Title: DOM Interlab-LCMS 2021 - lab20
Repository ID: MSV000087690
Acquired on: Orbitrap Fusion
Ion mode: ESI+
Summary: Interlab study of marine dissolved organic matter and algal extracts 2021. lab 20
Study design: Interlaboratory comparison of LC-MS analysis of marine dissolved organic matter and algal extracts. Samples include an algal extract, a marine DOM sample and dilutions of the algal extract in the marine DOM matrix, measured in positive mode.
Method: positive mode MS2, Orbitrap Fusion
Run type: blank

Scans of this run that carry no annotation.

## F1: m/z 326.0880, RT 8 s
       m/z Intensität
  141.0206          5
  159.0309          5
  185.0099         28
  203.0202         41
  221.0306          9
  239.0557         14
  257.0664         44
  285.0610        100
  303.0714         68
  326.0868          6

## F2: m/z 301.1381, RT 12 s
       m/z Intensität
  148.0224         16
  148.0276         17
  148.0327         23
  148.0388         24
  148.0437         22
  148.0491         20
  236.9185         18
  244.9201         14
  254.8847         25
  301.1377        100

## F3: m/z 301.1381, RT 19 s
       m/z Intensität
  148.0220         12
  148.0273         15
  148.0323         23
  148.0387         24
  148.0435         17
  148.0492         16
  236.8738         21
  236.9177         14
  266.9173         13
  301.1378        100

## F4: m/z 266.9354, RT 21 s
       m/z Intensität
  141.0206         13
  159.0309         17
  185.0098         39
  192.9087         13
  203.0202        100
  210.9192         11
  220.9034         31
  221.0306         33
  226.0359          7
  238.9136          8

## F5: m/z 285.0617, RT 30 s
       m/z Intensität
  159.0308         18
  185.0099         52
  203.0202         79
  220.9032        100
  221.0308         19
  233.8968         42
  238.9133         28
  257.0662         56
  261.8916         24
  285.0604         36

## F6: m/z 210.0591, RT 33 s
       m/z Intensität
  141.0380         12
  143.0536         35
  146.0281         16
  161.0639         23
  166.0693         17
  169.0325          7
  184.0796         10
  187.0428         96
  205.0532        100
  210.0586         24

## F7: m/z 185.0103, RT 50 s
       m/z Intensität
  120.9794         83
  125.0581         10
  125.9847         61
  138.9897         10
  139.9863         15
  140.9941         11
  143.9950        100
  161.9673         27
  162.0055         14
  167.0109          8

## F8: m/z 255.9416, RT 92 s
       m/z Intensität
  148.0238         46
  148.0294         40
  148.0346        100
  148.0453         49
  148.0504         33
  158.9257         42
  176.9366         39
  204.9306         41
  214.9196         57
  232.9254         55

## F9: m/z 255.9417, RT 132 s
       m/z Intensität
  148.0260         44
  148.0310         29
  148.0364        100
  148.0418         35
  148.0467         44
  173.8695         30
  176.9359         51
  196.0941         38
  232.9252         45
  250.9360         31

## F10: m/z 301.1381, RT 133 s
       m/z Intensität
  148.0188         12
  148.0284         14
  148.0334         29
  148.0439         18
  148.0491         17
  236.8744         18
  236.9181         14
  285.2071         11
  289.0423         12
  301.1377        100

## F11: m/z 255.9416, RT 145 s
       m/z Intensität
  148.0188         37
  148.0289         45
  148.0339        100
  148.0401         51
  148.0448         52
  148.0499         49
  176.9358         53
  187.9280         33
  204.9307         47
  232.9249         55

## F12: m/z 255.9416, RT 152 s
       m/z Intensität
  148.0239         42
  148.0289         52
  148.0341        100
  148.0398         57
  148.0447         59
  148.0499         37
  158.9257         52
  176.9364         33
  204.9312         34
  232.9259         61

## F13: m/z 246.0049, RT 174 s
       m/z Intensität
  166.9438         46
  169.9309         40
  184.9542         54
  189.9595         50
  197.0098         97
  207.9698         79
  215.0200         42
  222.9888         69
  230.9857         36
  240.9993        100

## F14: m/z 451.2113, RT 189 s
       m/z Intensität
  148.0246          7
  148.0296         10
  148.0348         21
  148.0453         11
  148.0505          9
  325.6660          8
  331.1677          7
  393.2061         15
  407.2102          7
  451.2105        100

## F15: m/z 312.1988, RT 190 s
       m/z Intensität
  133.0841         44
  148.0276         57
  148.0326         95
  148.0386        100
  148.0435         70
  148.0486         66
  186.1893         40
  246.9123         44
  250.0486         44
  265.9104         43

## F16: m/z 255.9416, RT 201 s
       m/z Intensität
  132.9013         32
  148.0261         50
  148.0310         54
  148.0367        100
  148.0420         47
  176.9361         36
  210.1085         31
  224.1506         31
  232.9257         39
  239.1463         37

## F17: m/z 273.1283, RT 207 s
       m/z Intensität
  163.1463          2
  181.1564          3
  208.9707          3
  217.1207          2
  222.9364          2
  226.8909          3
  227.0556          2
  249.9059          4
  259.1857          2
  273.1277        100

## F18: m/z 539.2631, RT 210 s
       m/z Intensität
  238.9284          7
  272.9222          7
  337.3142          8
  354.6938          9
  425.9000          8
  428.5108          8
  435.3325          8
  482.4514          9
  493.9865          9
  539.2609        100

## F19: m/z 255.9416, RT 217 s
       m/z Intensität
  132.9011         84
  158.9184         27
  158.9255         53
  168.0999        100
  187.0345         49
  196.0949         60
  210.1096         60
  228.2278         43
  230.9007         34
  243.0704         49

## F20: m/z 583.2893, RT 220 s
       m/z Intensität
  148.0224          7
  148.0275          9
  148.0325         12
  148.0386         15
  148.0436          8
  303.7256          7
  456.2533          7
  525.2805         13
  543.4250          7
  583.2877        100

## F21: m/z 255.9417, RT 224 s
       m/z Intensität
  148.0232         59
  148.0283         51
  148.0334        100
  148.0392         68
  148.0444         81
  148.0497         43
  196.0943         37
  232.9251         49
  239.1292         42
  242.7581         38

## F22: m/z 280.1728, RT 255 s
       m/z Intensität
  148.0258         17
  148.0311         20
  148.0369         39
  148.0421         18
  149.0214         78
  150.0250        100
  171.9279         17
  192.9087         93
  210.9191         67
  215.9248         43

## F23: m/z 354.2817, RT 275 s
       m/z Intensität
  148.0231          9
  148.0284         10
  148.0336         19
  148.0399         13
  148.0449         12
  148.0503          9
  175.1309         48
  233.1719          9
  308.8968         10
  309.2235        100

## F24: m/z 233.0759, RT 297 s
       m/z Intensität
  166.9437         59
  184.9540         50
  186.9333          4
  189.9594          9
  194.9382        100
  202.9646         10
  207.9697          9
  212.9486         68
  217.9540         39
  233.0758         17

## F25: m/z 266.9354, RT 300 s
       m/z Intensität
  141.0206         15
  159.0311         15
  185.0098         42
  192.9085         17
  203.0202        100
  210.9189         12
  220.9034         38
  221.0305         28
  226.0361         35
  243.9195         12

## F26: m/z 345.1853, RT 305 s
       m/z Intensität
  208.8804          4
  226.8919          5
  273.1640         44
  280.8648          3
  303.8810          2
  345.1842        100

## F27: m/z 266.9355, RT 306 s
       m/z Intensität
  141.0206         12
  159.0309         20
  185.0098         43
  192.9087         15
  203.0202        100
  220.9034         35
  221.0305         32
  226.0358         37
  238.9138         10
  243.9192         12

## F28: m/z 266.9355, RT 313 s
       m/z Intensität
  141.0207         15
  159.0310         19
  185.0100         38
  192.9087         15
  203.0202        100
  210.9193         12
  220.9034         37
  221.0305         31
  226.0360         37
  243.9190         16

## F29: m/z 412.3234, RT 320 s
       m/z Intensität
  175.1308         47
  222.9576          7
  233.1717         19
  251.1820         11
  289.7359          7
  367.2644        100
  372.4497          7
  400.7619          8
  407.1172          7
  412.3212         16

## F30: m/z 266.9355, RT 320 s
       m/z Intensität
  141.0206         13
  159.0309         15
  185.0098         39
  192.9087         20
  203.0202        100
  210.9191         13
  220.9034         42
  221.0306         24
  226.0359         35
  243.9192         14

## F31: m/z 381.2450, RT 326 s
       m/z Intensität
  131.0687        100
  166.8033          3
  194.8266          4
  245.0290          3
  310.3323          3
  346.7677          5
  348.0424          4
  373.7715          4

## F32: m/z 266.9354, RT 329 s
       m/z Intensität
  141.0206         14
  159.0309         16
  185.0097         52
  192.9085         19
  203.0201        100
  210.9190         13
  220.9033         43
  221.0305         35
  226.0358         39
  243.9192         21

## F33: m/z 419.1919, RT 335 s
       m/z Intensität
  148.0252          5
  148.0366         11
  148.0480          5
  149.0213          9
  191.0566          5
  249.0976          8
  289.1293         14
  307.1385          7
  347.1696         37
  419.1905        100

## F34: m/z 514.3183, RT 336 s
       m/z Intensität
  148.0183         10
  148.0238         13
  148.0293         13
  148.0348         30
  148.0412         11
  148.0461         14
  148.0517         10
  215.1251        100
  259.1503         10
  479.2814         14

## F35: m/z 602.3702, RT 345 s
       m/z Intensität
  209.9694         10
  215.1250        100
  241.9429         10
  259.1511         24
  262.2731         10
  303.1772         21
  417.8860         10
  558.8136         10
  567.3326         31
  602.3696         19

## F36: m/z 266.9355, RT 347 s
       m/z Intensität
  159.0308         22
  185.0098         46
  192.9087         29
  203.0202        100
  210.9188         16
  220.9033         67
  221.0306         36
  226.0358         42
  238.9137         14
  243.9191         24

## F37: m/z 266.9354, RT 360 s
       m/z Intensität
  159.0310         16
  185.0097         40
  192.9088         28
  203.0202        100
  210.9193         21
  220.9034         63
  221.0305         28
  226.0359         44
  238.9140         13
  243.9191         22

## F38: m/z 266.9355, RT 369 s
       m/z Intensität
  185.0099         39
  192.9089         24
  202.8926         16
  203.0202        100
  210.9193         20
  220.9034         64
  221.0306         28
  226.0358         48
  238.9138         16
  243.9191         30

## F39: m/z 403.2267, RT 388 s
       m/z Intensität
  129.0165          2
  148.0218          2
  148.0271          2
  148.0320          3
  148.0383          4
  148.0434          3
  148.0489          2
  185.0782          2
  331.2050         52
  403.2256        100

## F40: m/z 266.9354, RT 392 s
       m/z Intensität
  159.0311         18
  185.0097         45
  192.9088         36
  203.0202        100
  210.9188         27
  220.9035         84
  221.0307         33
  226.0359         46
  238.9135         19
  243.9191         34

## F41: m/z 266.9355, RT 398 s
       m/z Intensität
  159.0311         18
  185.0098         42
  192.9088         31
  203.0202        100
  210.9191         23
  220.9034         74
  221.0308         27
  226.0359         44
  238.9139         19
  243.9191         34

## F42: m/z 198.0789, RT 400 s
       m/z Intensität
  126.9538          9
  133.9485         20
  133.9666         12
  133.9730         60
  135.9905         30
  151.9588         17
  156.9641         25
  156.9887        100
  174.9746         10
  198.0784         73

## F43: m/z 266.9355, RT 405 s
       m/z Intensität
  159.0311         18
  185.0097         48
  192.9088         45
  203.0202        100
  208.0252         19
  210.9191         32
  220.9034         86
  221.0303         40
  226.0360         42
  243.9192         35

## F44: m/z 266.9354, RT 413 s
       m/z Intensität
  141.0207         18
  159.0309         22
  185.0098         50
  192.9088         45
  203.0201        100
  210.9192         21
  220.9035         91
  221.0306         36
  226.0358         58
  243.9191         41

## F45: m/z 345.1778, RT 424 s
       m/z Intensität
  135.0788        100
  173.0938          9
  208.8806         12
  226.8915          9
  234.1099         55
  273.1638         63
  280.8648         10
  292.3292          7
  299.1603          7
  303.8801          7

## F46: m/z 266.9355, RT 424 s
       m/z Intensität
  174.8980         19
  185.0099         46
  192.9087         47
  202.8933         19
  203.0202        100
  210.9193         32
  220.9034         89
  221.0305         36
  226.0359         49
  243.9191         37

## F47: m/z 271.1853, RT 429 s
       m/z Intensität
  133.0993          1
  155.9508          1
  163.0241          1
  170.1283          1
  193.1195          1
  204.0009          1
  215.9566          1
  233.0455          1
  253.1177          1
  271.1847        100

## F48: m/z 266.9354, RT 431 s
       m/z Intensität
  185.0098         47
  192.9088         42
  203.0201        100
  208.0254         19
  210.9191         32
  220.9033         97
  221.0304         33
  226.0356         60
  238.9140         18
  243.9189         42

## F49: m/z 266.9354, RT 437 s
       m/z Intensität
  159.0309         20
  185.0099         48
  192.9088         49
  203.0202        100
  210.9190         30
  220.9034         94
  221.0304         32
  226.0359         65
  238.9130         19
  243.9192         41

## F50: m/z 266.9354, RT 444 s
       m/z Intensität
  185.0098         37
  192.9088         39
  202.8931         18
  203.0202         98
  210.9189         26
  220.9034        100
  221.0307         25
  226.0359         48
  238.9138         22
  243.9191         39

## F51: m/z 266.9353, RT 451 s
       m/z Intensität
  185.0098         49
  192.9087         48
  203.0202         95
  210.9189         30
  220.9034        100
  221.0306         31
  226.0358         51
  238.9137         28
  243.9191         42
  266.9350         20

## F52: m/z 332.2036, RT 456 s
       m/z Intensität
  126.9778          4
  222.8988          7
  240.9090          7
  245.9147          7
  250.7959          6
  253.2574          6
  285.8495         17
  308.8650         12
  327.9566          6
  332.2082        100

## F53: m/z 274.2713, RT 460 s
       m/z Intensität
  166.9438          5
  184.9539          4
  194.9382         17
  212.2348          3
  212.9485         12
  217.9540          9
  235.9644          2
  256.2603          6
  258.9800          4
  274.2707        100

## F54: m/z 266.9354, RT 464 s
       m/z Intensität
  185.0098         42
  192.9087         43
  202.8931         25
  203.0201         91
  210.9191         30
  220.9032        100
  221.0305         27
  226.0358         60
  243.9191         52
  266.9350         23

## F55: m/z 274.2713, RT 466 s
       m/z Intensität
  166.9438         13
  184.9541          7
  194.9382         41
  196.1097          4
  212.9486         24
  217.9539         23
  235.9640          6
  256.2601          7
  258.9797          5
  274.2706        100

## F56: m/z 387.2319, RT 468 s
       m/z Intensität
  157.1764          2
  222.8989          2
  239.8923          2
  287.1290          2
  315.2102         38
  346.7951          2
  351.4031          2
  366.2778          2
  377.9280          2
  387.2308        100

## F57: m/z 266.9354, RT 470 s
       m/z Intensität
  185.0100         42
  192.9087         42
  202.8928         18
  203.0202         77
  210.9194         30
  220.9033        100
  221.0307         21
  226.0360         44
  238.9136         25
  243.9190         52

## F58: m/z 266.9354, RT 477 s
       m/z Intensität
  185.0099         36
  192.9088         53
  203.0202        100
  210.9193         37
  220.9034        100
  221.0304         27
  226.0358         77
  238.9138         27
  243.9193         87
  266.9342         42

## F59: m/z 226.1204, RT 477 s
       m/z Intensität
  134.0947          8
  139.9862         51
  140.9941        100
  143.9572         16
  143.9951          8
  148.0347          9
  161.9431         11
  161.9676         66
  184.9587          9
  184.9833         63

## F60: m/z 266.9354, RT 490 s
       m/z Intensität
  185.0097         34
  192.9087         51
  202.8929         25
  203.0200         67
  210.9191         34
  220.9034        100
  221.0303         23
  226.0361         52
  243.9191         50
  266.9352         32

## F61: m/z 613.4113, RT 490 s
       m/z Intensität
  131.0688        100
  148.0206         20
  148.0264         22
  148.0314         19
  148.0377         44
  148.0428         21
  148.0487         17
  148.0538         15
  320.3719         13
  321.2341         13

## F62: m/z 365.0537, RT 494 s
       m/z Intensität
  184.0865         10
  234.9908         13
  236.9701        100
  249.0068         10
  262.9858         11
  287.0216         10
  291.0530          9
  319.0482         19
  347.0413         24
  365.0530         18

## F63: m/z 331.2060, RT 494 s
       m/z Intensität
  140.0086          3
  145.0988          1
  174.9898          4
  176.9871         11
  252.9934          2
  268.1463          1
  271.1663          2
  319.9315          1
  320.2080          1
  331.2049        100

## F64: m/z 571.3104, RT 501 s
       m/z Intensität
  148.0251          3
  148.0362          9
  148.0419          4
  148.0473          3
  148.0527          3
  253.2493         25
  271.2597          4
  327.2854        100
  327.3083          3
  345.2953         11

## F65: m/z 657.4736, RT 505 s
       m/z Intensität
  158.1159          8
  175.1308        100
  233.1712         38
  291.2126          9
  350.2649          8
  418.3971          8
  445.8708          8
  507.1299          8
  518.6900          8
  616.2768         10

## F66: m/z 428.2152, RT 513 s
       m/z Intensität
  259.0390          1
  273.0483          1
  288.0713          3
  289.0797          2
  316.0899          4
  331.1264          5
  372.1514         16
  385.1412          2
  387.1873          3
  428.2141        100

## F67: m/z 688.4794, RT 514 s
       m/z Intensität
  131.0687        100
  148.0238          9
  148.0292          9
  148.0348         21
  148.0462          9
  148.0518          8
  189.1100         17
  247.1512         10
  305.1923          8
  688.4777         19

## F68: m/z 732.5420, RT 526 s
       m/z Intensität
  148.0189          6
  148.0245          6
  148.0362         14
  148.0478          7
  175.1308        100
  233.1719         51
  291.2131         20
  349.2550         11
  715.5126         20
  732.5389         53

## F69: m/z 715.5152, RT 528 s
       m/z Intensität
  158.1151         11
  175.1306        100
  199.1302         14
  201.1265          9
  233.1716         44
  263.8383         10
  362.7076         10
  470.8785         11
  497.9157         11
  548.8271         10

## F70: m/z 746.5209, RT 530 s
       m/z Intensität
  131.0687        100
  148.0251          7
  148.0303          7
  148.0366         14
  148.0423          8
  148.0478          5
  175.1308          6
  189.1096         11
  247.1516          5
  746.5163         13

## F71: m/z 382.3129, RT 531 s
       m/z Intensität
  170.8712         38
  184.8712         33
  243.9515         43
  257.7761         42
  265.1149         48
  316.8386         45
  350.1217         45
  382.3124        100

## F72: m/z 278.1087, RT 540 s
       m/z Intensität
  169.9307         39
  181.1561         16
  192.9465         28
  198.1822         19
  210.2515         12
  213.9204         48
  222.0651         12
  236.9357        100
  254.9458         11
  278.1078         40

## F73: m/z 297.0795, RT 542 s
       m/z Intensität
  148.0343         14
  176.9362          9
  225.0397          8
  232.9250         25
  250.9357         14
  255.9406         18
  256.2600         45
  266.9957         34
  281.0472         38
  283.0267        100

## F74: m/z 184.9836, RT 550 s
       m/z Intensität
  120.9634         33
  125.9845          8
  139.9861         74
  140.9940        100
  143.9791         50
  143.9948          8
  161.9673          8
  167.0107          6
  182.0199          5
  184.9833         15

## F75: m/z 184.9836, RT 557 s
       m/z Intensität
  120.9635         19
  125.9847          5
  139.9862         75
  140.9941        100
  143.9792         49
  161.9673         10
  167.0108          5
  181.0123          5
  182.0202          8
  184.9834         18

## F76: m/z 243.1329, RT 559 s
       m/z Intensität
  162.0187          7
  169.8934         10
  173.0945          9
  178.9577         12
  188.8627          8
  197.0932          9
  201.9728         14
  225.1245         16
  226.0777         22
  243.1334        100

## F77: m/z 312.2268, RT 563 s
       m/z Intensität
  140.0089         17
  155.0449         94
  159.0188         35
  172.2034          6
  196.0708          5
  211.1068        100
  215.0804         22
  267.1685         60
  294.0405          5
  308.1413          4

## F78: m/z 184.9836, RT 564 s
       m/z Intensität
  120.9635         33
  139.9862         78
  140.9940        100
  143.9791         48
  148.0338         14
  148.0459          8
  161.9675          8
  181.0124          7
  182.0201          9
  184.9828         17

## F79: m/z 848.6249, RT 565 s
       m/z Intensität
  175.1308        100
  233.1717         52
  291.2129         23
  301.2205         10
  407.2996          9
  480.4830         10
  699.8969          9
  710.5979         10
  831.5942         10
  848.6204         44

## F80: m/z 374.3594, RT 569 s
       m/z Intensität
  148.0192          7
  148.0251          8
  148.0306          6
  148.0366         19
  148.0420          8
  148.0482          7
  326.3380         19
  333.1426         22
  333.2353          7
  374.3581        100

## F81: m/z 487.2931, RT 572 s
       m/z Intensität
  148.0283          6
  148.0338         11
  148.0401          6
  148.0453          6
  263.0432         11
  319.1056         36
  375.1674        100
  416.1926          5
  431.2296         40
  487.2907         11

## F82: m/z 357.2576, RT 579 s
       m/z Intensität
  173.1968          2
  273.1787          2
  285.0445          2
  296.2909          3
  330.7270          2
  344.3566          2
  357.2568        100

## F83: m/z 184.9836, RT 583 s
       m/z Intensität
  120.9635         34
  139.9862         81
  140.9941        100
  142.0760          4
  143.0516          5
  143.9791         61
  161.9673          7
  167.0092          4
  182.0205          5
  184.9829         17

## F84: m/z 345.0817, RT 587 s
       m/z Intensität
  220.1822          6
  225.1239          5
  237.1240          7
  265.1551         11
  266.7158          5
  271.8609          5
  273.1635         57
  312.7585          5
  320.2070          6
  345.0808        100

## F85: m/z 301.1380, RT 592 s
       m/z Intensität
  128.9840          6
  187.1098         12
  240.2292         14
  241.1557         12
  255.1340         14
  301.1379        100

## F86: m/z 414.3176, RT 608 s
       m/z Intensität
  121.0633         10
  133.0843          5
  165.0889         11
  209.1145          4
  271.1506         45
  352.3890          5
  366.4052         18
  378.4048         11
  396.4152        100
  397.2894          5

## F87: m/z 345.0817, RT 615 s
       m/z Intensität
  200.0125          1
  223.1093          2
  228.2581          1
  233.1296          2
  251.1394          2
  273.1638         12
  289.3308          1
  327.1552          2
  330.0590          2
  345.0806        100

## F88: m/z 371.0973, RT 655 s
       m/z Intensität
  147.0633          4
  266.9960          4
  268.9747         13
  285.0062        100
  299.0582         18
  303.0166         15
  308.0219          5
  326.0324          4
  339.0361          3
  355.0657         83

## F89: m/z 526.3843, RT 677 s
       m/z Intensität
  133.0844         48
  177.1099         17
  221.1348          4
  239.1458          5
  283.1718          5
  327.1974        100
  509.3994          6
  526.3797         15

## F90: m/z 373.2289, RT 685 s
       m/z Intensität
  181.8148          5
  202.8018          6
  220.7759          9
  233.9528          5
  258.3201          7
  301.2080         48
  305.0708         10
  359.0546         11
  367.0465         10
  373.2277        100

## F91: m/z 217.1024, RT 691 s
       m/z Intensität
  126.9792          1
  151.0999          1
  176.1243          5
  184.8409          2
  206.1472          2
  217.1020        100

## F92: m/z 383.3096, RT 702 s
       m/z Intensität
  164.8725          3
  175.1468          2
  203.0948          2
  233.7334          2
  250.1404          2
  272.8028          2
  304.0760          3
  327.1388          2
  357.1690          2
  383.3087        100

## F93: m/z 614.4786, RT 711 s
       m/z Intensität
  133.0843         91
  148.0240         11
  148.0296         13
  148.0356         32
  148.0416         13
  148.0474         16
  148.0531         11
  177.1101         33
  415.2493        100
  614.4783         39

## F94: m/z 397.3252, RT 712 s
       m/z Intensität
  140.8986          2
  187.0452          2
  201.9089          2
  220.8685          1
  242.0075          2
  302.9503          2
  352.3193          3
  385.7457          2
  392.0559          2
  397.3240        100

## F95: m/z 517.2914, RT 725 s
       m/z Intensität
  148.0244          1
  148.0363          1
  148.0423          1
  175.9727          3
  193.9831          1
  216.9987          2
  244.0345         13
  285.0603          1
  312.0970          1
  517.2903        100

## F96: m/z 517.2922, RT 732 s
       m/z Intensität
  175.9728          3
  193.9828          1
  216.9987          2
  244.0344         13
  285.0606          1
  311.0887          1
  312.0955          2
  517.2900        100

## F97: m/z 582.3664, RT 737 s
       m/z Intensität
  233.2233          5
  283.2594          6
  327.0733          7
  340.2811         23
  358.2909          9
  397.1524         19
  432.0679          4
  467.2297         30
  537.3073        100
  541.3738          4

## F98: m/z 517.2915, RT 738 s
       m/z Intensität
  175.9728          2
  193.9832          1
  216.9987          2
  244.0344         14
  307.1060          1
  311.0882          1
  312.0970          1
  363.1685          2
  435.8873          1
  517.2905        100

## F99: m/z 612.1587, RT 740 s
       m/z Intensität
  223.0609         51
  225.0399         25
  281.0474         13
  285.0064         17
  297.0791         31
  299.0580        100
  322.0739          6
  355.0656         83
  371.0966         12
  373.0767          9

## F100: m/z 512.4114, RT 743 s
       m/z Intensität
  133.0843         57
  148.0278          9
  148.0333         19
  148.0399         14
  148.0455         11
  148.0513          9
  177.1099         20
  283.2607         13
  327.1974        100
  512.4081         20

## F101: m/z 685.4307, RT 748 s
       m/z Intensität
  148.0285         10
  148.0339         21
  148.0405         12
  148.0460         11
  356.0674         11
  359.0244         17
  360.0263         14
  429.0858         10
  430.0841         22
  685.4283        100

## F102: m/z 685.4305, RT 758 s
       m/z Intensität
  181.9472          6
  239.0920          9
  355.0663          6
  359.0232          9
  360.0245         12
  429.0831          9
  430.0863         13
  520.3654          6
  628.5696          6
  685.4272        100

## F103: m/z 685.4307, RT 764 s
       m/z Intensität
  148.0233          8
  148.0294          8
  148.0351         18
  148.0413          8
  148.0468          9
  359.0238         11
  360.0251          8
  429.0848          7
  430.0854          8
  685.4274        100

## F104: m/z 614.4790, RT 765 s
       m/z Intensität
  133.0843         62
  158.1591          6
  177.1102         28
  258.1737          6
  273.1479          7
  327.1968          8
  356.0540          6
  415.2489        100
  552.1898          7
  614.4774         18

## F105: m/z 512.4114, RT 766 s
       m/z Intensität
  133.0844         59
  148.0220          9
  148.0281         10
  148.0334         18
  148.0401         13
  148.0455         13
  177.1101         25
  283.1719         10
  327.1975        100
  512.4095         12

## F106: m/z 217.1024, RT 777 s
       m/z Intensität
  121.9794          1
  152.9933          1
  173.8157          2
  176.1244          2
  176.1413          2
  189.1466          1
  195.1679          2
  204.1857          1
  217.1020        100

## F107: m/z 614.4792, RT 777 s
       m/z Intensität
  133.0844         83
  177.1099         25
  221.1348          7
  264.1689          7
  415.2493        100
  428.4703          7
  440.4904          6
  516.0560          6
  540.8358          7
  614.4818         34

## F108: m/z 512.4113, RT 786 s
       m/z Intensität
  133.0843         57
  148.0269          9
  148.0322         13
  148.0388         15
  148.0443         10
  177.1103         19
  256.2606          9
  283.1719         14
  327.1973        100
  512.4102         15

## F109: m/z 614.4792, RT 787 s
       m/z Intensität
  133.0844         77
  148.0206         10
  148.0265         17
  148.0320         16
  148.0385         24
  148.0440         14
  148.0498         12
  177.1102         32
  415.2490        100
  614.4774         33

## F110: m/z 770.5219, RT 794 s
       m/z Intensität
  326.2789          5
  383.1378          6
  439.1981         33
  495.2608        100
  551.3227         74
  607.3848         66
  663.4468         94
  685.4276         37
  698.2448          5
  726.4552          5

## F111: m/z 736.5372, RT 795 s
       m/z Intensität
  259.0803         11
  363.0635         11
  439.1988         26
  495.2597         97
  510.2930         10
  515.6014         10
  551.3232         59
  607.3850         58
  663.4474        100
  691.8169         11

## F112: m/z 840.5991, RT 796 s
       m/z Intensität
  148.0301          3
  148.0362          8
  148.0423          4
  178.1569        100
  383.1369          5
  439.1991         17
  495.2604         47
  551.3228         33
  607.3851         35
  663.4470         44

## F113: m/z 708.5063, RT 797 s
       m/z Intensität
  383.1362          5
  439.1984         32
  495.2604        100
  551.3226         70
  607.3846         70
  663.4468        100
  708.5034          9

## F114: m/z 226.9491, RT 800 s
       m/z Intensität
  125.0338         15
  129.1352         15
  158.9622        100
  185.1050         77
  185.8164         43
  205.8033         30
  209.1622         49
  212.1269         34
  225.2440         19

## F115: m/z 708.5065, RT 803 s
       m/z Intensität
  383.1357          6
  439.1982         28
  495.2605        100
  551.3227         67
  607.3848         66
  663.4470         92
  667.5718          5

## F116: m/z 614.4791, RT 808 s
       m/z Intensität
  133.0843         64
  148.0234         10
  148.0294         12
  148.0351         28
  148.0413         12
  148.0467         12
  148.0525         14
  177.1098         34
  415.2492        100
  614.4777         35

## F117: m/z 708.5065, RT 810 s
       m/z Intensität
  383.1366          7
  439.1979         30
  495.2602        100
  551.3226         68
  607.3850         67
  663.4468         81
  667.5693          7

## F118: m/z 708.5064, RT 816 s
       m/z Intensität
  303.8738          3
  383.1377          6
  439.1983         29
  454.6832          3
  495.2606        100
  551.3233         54
  595.4399          3
  607.3848         59
  663.4472         90
  667.5703         11
